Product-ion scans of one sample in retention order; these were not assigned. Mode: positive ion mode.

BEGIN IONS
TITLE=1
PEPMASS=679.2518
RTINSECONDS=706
337.1049 55
338.1089 11
365.1360 100
366.1393 22
367.1438 2
END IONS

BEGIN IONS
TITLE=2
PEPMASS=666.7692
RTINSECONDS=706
157.0981 16
337.1071 16
365.1411 18
389.2488 16
409.2591 10
447.2950 10
666.7695 100
END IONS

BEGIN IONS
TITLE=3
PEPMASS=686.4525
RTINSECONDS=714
157.1218 3
337.1032 8
365.1377 3
510.3284 3
670.7690 4
671.1184 6
671.4491 4
686.4506 100
END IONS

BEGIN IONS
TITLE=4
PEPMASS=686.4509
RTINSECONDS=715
337.1068 4
452.2828 3
475.2896 5
481.2968 3
533.3275 3
670.7838 6
671.1099 4
684.4500 3
686.4500 100
END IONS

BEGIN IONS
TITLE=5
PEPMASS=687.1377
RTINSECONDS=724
337.1022 4
409.2625 4
438.2845 4
447.2963 4
685.4355 19
687.1347 100
END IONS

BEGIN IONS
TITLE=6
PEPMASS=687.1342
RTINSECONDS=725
87.0482 4
337.1117 5
467.3091 3
684.4421 3
685.4268 22
687.1375 100
END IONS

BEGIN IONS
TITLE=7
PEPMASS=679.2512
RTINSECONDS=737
337.1041 49
338.1076 9
365.1363 100
366.1397 23
367.1414 2
END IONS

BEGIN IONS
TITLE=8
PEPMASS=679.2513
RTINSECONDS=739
337.1045 45
338.1069 10
365.1363 100
366.1395 21
367.1414 2
END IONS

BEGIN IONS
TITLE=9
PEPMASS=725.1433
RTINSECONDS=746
158.9604 7
337.1014 7
685.4332 10
709.4930 6
709.7892 6
725.1484 100
END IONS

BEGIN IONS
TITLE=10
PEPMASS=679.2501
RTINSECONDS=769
337.1054 49
338.1074 9
365.1361 100
366.1394 25
367.1418 3
END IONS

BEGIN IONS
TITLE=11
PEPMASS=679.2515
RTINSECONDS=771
337.1059 47
338.1088 10
365.1360 100
366.1398 21
367.1396 2
END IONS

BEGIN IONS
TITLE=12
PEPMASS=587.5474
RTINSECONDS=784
337.1049 1
587.5488 100
END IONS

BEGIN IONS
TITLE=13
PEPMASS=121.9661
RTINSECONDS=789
62.9317 100
64.9280 59
83.0628 68
107.0609 79
END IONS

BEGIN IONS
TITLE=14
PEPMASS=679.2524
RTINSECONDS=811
163.0725 3
337.1062 53
338.1070 12
365.1359 100
366.1397 20
367.1488 4
622.0201 3
END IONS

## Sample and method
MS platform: maXis
Method: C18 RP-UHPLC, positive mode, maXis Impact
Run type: blank
Project: GFOP - Food - Plate3 fermentedLQ
MassIVE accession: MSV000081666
